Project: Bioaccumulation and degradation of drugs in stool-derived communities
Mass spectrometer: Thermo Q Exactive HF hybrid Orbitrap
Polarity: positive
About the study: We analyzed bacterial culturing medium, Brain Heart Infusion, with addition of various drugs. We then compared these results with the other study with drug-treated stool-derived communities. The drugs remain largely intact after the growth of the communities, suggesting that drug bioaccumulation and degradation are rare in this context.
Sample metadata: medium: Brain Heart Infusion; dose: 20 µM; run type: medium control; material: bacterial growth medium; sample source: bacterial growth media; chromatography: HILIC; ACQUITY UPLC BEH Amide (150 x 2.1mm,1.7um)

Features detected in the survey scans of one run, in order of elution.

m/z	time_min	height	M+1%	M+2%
72.938	0.34	1.6e6	-	-
303.904	0.34	1.6e6	-	-
364.798	0.34	1.5e6	-	-
128.951	0.34	1.3e6	-	-
161.970	0.34	1.3e6	-	-
116.972	0.34	1.1e6	-	-
100.932	0.34	1.1e6	-	-
357.824	0.34	9.7e5	-	-
327.918	0.34	9.6e5	-	-
332.911	0.34	9.6e5	-	-
291.885	0.34	9.3e5	-	-
130.966	0.34	9.3e5	-	-
95.974	0.34	8.6e5	-	-
171.149	0.34	8.6e5	-	-
432.836	0.34	8.4e5	-	-
377.829	0.34	7.3e5	-	-
98.962	0.34	6.9e5	-	-
147.977	0.34	6.8e5	-	-
334.807	0.34	6.4e5	-	-
177.980	0.34	5.6e5	-	-
437.814	0.34	5.5e5	-	-
158.972	0.34	5.5e5	-	-
304.903	0.34	5.4e5	-	-
114.956	0.34	5.4e5	-	-
96.962	0.34	5.4e5	-	-
108.518	0.34	4.9e5	-	-
210.059	0.34	4.8e5	-	-
70.066	0.34	4.5e5	-	-
384.809	0.34	4.4e5	-	-
437.796	0.34	4.2e5	-	-
118.967	0.34	4.1e5	-	-
96.972	0.34	3.9e5	-	-
112.956	0.34	3.7e5	-	-
142.956	0.34	3.4e5	-	-
326.920	0.35	2.6e6	-	-
125.071	0.35	1.8e6	-	-
180.160	0.35	1.4e6	-	-
405.824	0.35	1.4e6	15	-
142.991	0.35	1.0e6	-	-
107.071	0.35	8.9e5	-	-
188.979	0.35	8.7e5	-	-
107.518	0.35	7.3e5	-	-
125.972	0.35	5.3e5	-	-
185.983	0.35	4.0e5	-	-
199.001	0.35	4.0e5	-	-
86.097	0.36	3.6e6	-	-
60.045	0.36	1.4e6	-	-
129.959	0.36	7.0e5	-	-
137.000	0.36	6.4e5	-	-
200.996	0.36	3.2e6	-	-
166.098	0.36	1.7e6	-	-
692.346	0.36	1.5e6	49	66
680.481	0.36	1.4e6	44	-
536.166	0.36	1.2e6	48	-
169.977	0.36	1.1e6	-	-
663.454	0.36	1.0e6	29	-
708.512	0.36	1.0e6	54	-
355.876	0.36	7.4e5	-	-
143.981	0.36	4.0e5	-	-
65.488	0.36	3.9e5	-	-
419.315	0.36	3.3e5	-	-
226.012	0.37	1.2e6	-	-
119.086	0.37	1.0e6	-	-
475.311	0.37	9.9e5	-	-
433.819	0.37	7.3e5	-	-
201.991	0.37	6.8e5	-	-
341.924	0.37	6.2e5	-	-
400.846	0.37	5.2e5	-	-
654.333	0.37	4.6e5	-	-
181.993	0.37	4.6e5	-	-
605.392	0.38	2.8e6	36	-
488.194	0.38	1.7e6	-	-
112.018	0.38	9.8e5	-	-
374.254	0.38	8.7e5	-	-
490.192	0.38	8.3e5	-	-
182.976	0.38	8.1e5	-	-
96.310	0.38	8.1e5	-	-
279.159	0.38	6.5e5	-	-
325.201	0.38	6.0e5	-	-
630.459	0.38	5.8e5	-	-
96.312	0.38	5.4e5	-	-
207.124	0.38	5.0e5	-	-
650.450	0.38	4.1e5	-	-
537.536	0.38	3.6e5	-	-
614.464	0.38	4.6e6	-	-
477.365	0.38	1.9e6	-	-
205.144	0.38	1.8e6	-	-
358.202	0.38	1.4e6	-	-
207.138	0.38	1.4e6	-	-
367.231	0.38	1.1e6	-	-
222.170	0.38	9.9e5	-	-
602.427	0.38	8.2e5	-	-
135.081	0.38	8.1e5	-	-
230.175	0.38	5.9e5	-	-
399.225	0.38	5.7e5	-	-
585.401	0.38	5.6e5	-	-
384.348	0.38	3.8e5	-	-
87.045	0.39	4.3e6	-	-
338.342	0.39	2.8e6	27	-
179.154	0.39	2.4e6	-	-
177.112	0.39	2.2e6	-	-
380.337	0.39	1.2e6	-	-
336.311	0.39	8.5e5	-	-
188.128	0.39	7.9e5	-	-
220.170	0.39	7.6e5	-	-
158.154	0.39	6.8e5	-	-
244.191	0.39	5.7e5	-	-
228.008	0.39	5.7e5	-	-
183.102	0.39	5.3e5	-	-
220.133	0.39	4.3e5	-	-
304.202	0.39	4.1e5	-	-
239.128	0.40	2.6e6	-	-
559.166	0.40	2.2e6	32	15
130.050	0.40	2.2e6	-	-
600.192	0.40	2.0e6	41	33
213.139	0.40	1.8e6	-	-
454.262	0.40	1.8e6	-	-
163.076	0.40	1.6e6	-	-
500.267	0.40	1.6e6	-	-
248.148	0.40	1.3e6	-	-
592.390	0.40	1.3e6	-	-
64.016	0.40	9.3e5	-	-
165.139	0.40	6.0e5	-	-
421.252	0.40	5.1e5	-	-
393.220	0.40	4.9e5	-	-
331.285	0.40	4.1e6	23	-
172.957	0.40	3.4e6	-	-
234.132	0.40	2.4e6	-	-
369.246	0.40	2.1e6	24	-
359.316	0.40	2.0e6	18	-
426.231	0.40	1.7e6	30	-
135.092	0.40	1.6e6	-	-
472.236	0.40	1.6e6	-	-
250.165	0.40	1.4e6	-	-
391.292	0.40	1.2e6	-	-
313.274	0.40	1.1e6	-	-
147.113	0.40	1.1e6	-	-
174.953	0.40	1.0e6	-	-
217.107	0.40	9.9e5	-	-
188.001	0.40	8.4e5	-	-
175.119	0.40	8.2e5	-	-
151.123	0.40	7.6e5	-	-
178.123	0.40	7.6e5	-	-
213.983	0.40	7.2e5	-	-
199.975	0.40	6.7e5	-	-
239.237	0.40	5.0e5	-	-
290.186	0.40	3.7e5	-	-
355.285	0.41	3.5e6	-	-
531.134	0.41	3.1e6	32	18
572.161	0.41	3.0e6	26	26
222.185	0.41	2.9e6	-	-
373.295	0.41	2.7e6	-	-
401.241	0.41	2.6e6	-	-
348.311	0.41	1.3e6	-	-
376.343	0.41	7.1e5	-	-
529.139	0.41	4.7e5	-	-
570.166	0.41	3.4e5	-	-
311.186	0.42	4.4e6	-	-
345.264	0.42	3.6e6	-	-
73.065	0.42	2.8e6	-	-
119.086	0.42	1.7e6	-	-
229.134	0.42	1.5e6	-	-
164.107	0.42	1.1e6	-	-
228.196	0.42	1.0e6	-	-
150.091	0.42	8.4e5	-	-
117.091	0.42	8.0e5	-	-
262.075	0.42	7.2e5	-	-
89.060	0.42	6.8e5	-	-
91.055	0.42	6.3e5	-	-
168.066	0.42	4.6e5	-	-
95.086	0.42	3.4e5	-	-
111.092	0.42	4.6e6	-	-
135.102	0.42	4.3e6	-	-
231.094	0.42	4.3e6	-	-
151.075	0.42	3.9e6	-	-
138.091	0.42	2.7e6	-	-
170.118	0.42	1.9e6	-	-
133.065	0.42	1.9e6	-	-
184.133	0.42	1.6e6	-	-
105.070	0.42	1.5e6	-	-
251.186	0.42	1.4e6	-	-
146.060	0.42	1.3e6	-	-
242.284	0.42	1.2e6	-	-
218.118	0.42	1.2e6	-	-
267.171	0.42	1.2e6	-	-
219.113	0.42	1.0e6	-	-
301.176	0.42	8.4e5	-	-
116.107	0.42	7.3e5	-	-
174.091	0.42	7.0e5	-	-
236.128	0.42	6.8e5	-	-
240.123	0.42	6.7e5	-	-
148.076	0.42	6.7e5	-	-
97.065	0.42	6.6e5	-	-
308.197	0.42	5.9e5	-	-
242.139	0.42	5.9e5	-	-
248.140	0.42	5.7e5	-	-
186.149	0.42	5.3e5	-	-
229.144	0.42	5.2e5	-	-
172.133	0.42	5.0e5	-	-
115.076	0.42	4.8e5	-	-
